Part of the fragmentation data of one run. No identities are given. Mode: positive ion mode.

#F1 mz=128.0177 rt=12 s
128.018   100 / 110.007   37 / 111.006   12 / 100.024   9 / 123.013   8 / 119.033   6 / 104.999   5 / 84.960   5 / 98.011   5 / 86.991   5 /
117.042   5 / 112.015   4 / 101.101   4 / 99.036   3 / 118.032   3 / 82.016   2 / 99.021   2

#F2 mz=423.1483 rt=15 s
423.148   100 / 244.081   10 / 203.040   2 / 405.150   2 / 338.213   2 / 245.084   1 / 243.048   1 / 173.094   1 / 242.080   1 / 303.092   1 /
293.095   1 / 116.069   1 / 237.052   1 / 153.075   1 / 192.054   1 / 263.058   1 / 320.137   1 / 338.128   1 / 363.133   1 / 81.030   1 /
234.022   1 / 259.030   1 / 406.148   1 / 161.043   1 / 304.158   1 / 421.191   1 / 292.104   1 / 112.054   1 / 246.096   1 / 274.090   1 /
294.103   1 / 330.075   1 / 142.984   1 / 381.149   1 / 397.098   1 / 82.033   1

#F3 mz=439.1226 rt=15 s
439.124   100 / 436.240   15 / 437.119   11 / 249.148   8 / 274.089   8 / 437.250   8 / 132.071   7 / 233.078   7 / 261.094   7 / 383.166   7 /
129.062   7 / 345.131   7 / 409.727   7 / 145.046   7 / 138.056   6 / 128.072   5 / 200.062   5 / 395.142   5 / 402.087   5 / 173.085   5 /
223.006   5 / 272.063   5 / 337.013   5 / 133.047   5 / 222.081   5 / 240.071   5 / 150.064   5 / 217.108   5 / 226.069   5 / 201.079   4 /
216.031   4 / 84.074   4 / 264.076   4 / 347.114   4 / 103.120   4 / 396.202   4

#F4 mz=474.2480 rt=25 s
132.101   100 / 163.074   44 / 86.095   19 / 157.095   6 / 301.087   6 / 327.222   6 / 193.066   6 / 164.921   5 / 165.065   5 / 228.005   5 /
291.076   4 / 276.123   4 / 184.043   4 / 162.995   4 / 228.025   4 / 337.092   4 / 220.984   4 / 256.984   4 / 375.049   4 / 419.000   4 /
148.076   3 / 163.109   3 / 298.036   3 / 342.049   3 / 409.144   3 / 319.127   3 / 344.153   3 / 356.135   3 / 163.213   3 / 359.985   3 /
418.145   3 / 452.947   3

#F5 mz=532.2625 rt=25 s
132.100   100 / 203.096   23 / 85.032   11 / 221.098   10 / 127.089   7 / 518.198   6 / 97.028   6 / 265.045   6 / 529.601   6 / 303.126   6 /
362.073   6 / 239.124   6 / 264.081   6 / 276.068   6 / 204.083   5 / 466.180   5 / 271.081   5 / 384.053   5 / 405.189   5 / 133.099   5 /
185.082   5 / 337.176   5 / 399.073   5 / 417.029   5 / 485.655   5 / 267.153   5 / 270.094   5 / 301.957   5 / 163.065   4 / 238.083   4 /
305.154   4 / 158.080   4 / 402.987   4 / 101.055   4 / 145.090   4 / 229.084   4

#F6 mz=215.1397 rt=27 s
215.140   100 / 113.960   19 / 173.208   5 / 210.990   5 / 129.103   4 / 171.071   4 / 83.019   3

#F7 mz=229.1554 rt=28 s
229.155   100 / 142.085   10 / 110.974   3 / 183.084   3 / 128.945   3 / 181.062   3 / 184.057   3 / 199.089   3 / 225.028   3 / 105.031   2 /
165.086   2 / 193.096   2 / 212.991   2 / 156.085   2 / 186.994   2 / 154.045   2 / 97.061   2 / 149.044   1 / 163.933   1

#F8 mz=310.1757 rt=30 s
213.123   100 / 310.179   82 / 244.128   13 / 195.119   13 / 290.130   12 / 213.156   9 / 126.051   9 / 133.017   9 / 305.001   9 / 188.095   8 /
226.113   8 / 249.078   8 / 215.123   7 / 84.075   7 / 262.131   7 / 263.133   6 / 268.103   6 / 174.114   6 / 167.107   5 / 277.876   5 /
126.039   5 / 148.948   5 / 272.129   5 / 161.085   5 / 264.023   5 / 240.165   5

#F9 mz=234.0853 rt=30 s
234.085   100 / 189.067   55 / 190.049   44 / 145.027   38 / 141.049   38 / 140.042   34 / 132.102   27 / 217.064   25 / 141.031   24 / 141.972   23 /
204.113   22 / 188.107   21 / 134.057   18 / 186.951   17 / 85.062   16 / 146.015   16 / 204.088   16 / 90.060   14 / 201.126   13 / 150.053   12 /
215.087   12 / 175.106   11

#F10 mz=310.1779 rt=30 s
213.124   100 / 310.177   54 / 214.127   20 / 129.062   12 / 290.122   11 / 126.046   10 / 167.123   9 / 292.144   9 / 247.053   9 / 244.115   8 /
98.972   8 / 290.151   8 / 292.079   8 / 267.194   8 / 153.092   7 / 212.089   7 / 266.043   7 / 84.032   7 / 88.036   7 / 272.109   7 /
183.045   7 / 195.103   7 / 250.915   7 / 116.070   6 / 166.048   6 / 264.129   6 / 291.040   6 / 295.091   6 / 308.111   6 / 250.130   6 /
260.008   6 / 190.041   6 / 98.061   5 / 162.966   5 / 219.020   5 / 233.015   5

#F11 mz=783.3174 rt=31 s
221.101   100 / 143.070   94 / 203.091   72 / 383.153   55 / 185.081   23 / 145.046   19 / 222.106   15 / 155.071   14 / 144.072   14 / 292.080   12 /
257.043   12 / 333.003   10 / 632.852   10 / 385.159   10 / 524.031   10 / 744.059   10 / 307.028   10 / 143.030   9 / 626.558   9 / 542.994   8 /
295.120   8 / 449.166   8 / 410.484   8 / 556.018   8 / 747.226   8 / 141.092   7 / 357.062   7 / 392.088   7 / 99.042   7 / 183.065   7 /
406.140   7 / 127.038   7 / 128.041   7 / 303.158   7 / 411.107   7 / 651.000   7

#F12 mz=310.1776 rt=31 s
213.125   100 / 310.179   83 / 214.128   20 / 287.955   12 / 290.119   10 / 161.043   9 / 277.067   8 / 195.107   7 / 216.121   7 / 220.053   7 /
308.142   7 / 123.051   7 / 132.099   7 / 132.010   6 / 116.062   6 / 237.081   6 / 308.117   6 / 203.021   6 / 291.126   6 / 161.989   5 /
195.043   5 / 98.058   5 / 213.095   5 / 282.115   5 / 292.131   5 / 209.115   5 / 126.055   4 / 206.080   4 / 210.067   4 / 231.039   4 /
91.038   4

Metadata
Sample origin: Homo sapiens
Mass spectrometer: maXis
Material: feces
Clinical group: healthy
Project: DrugMetabolism
Keywords: fecal, urine, skin, healthy subjects, drug metabolism
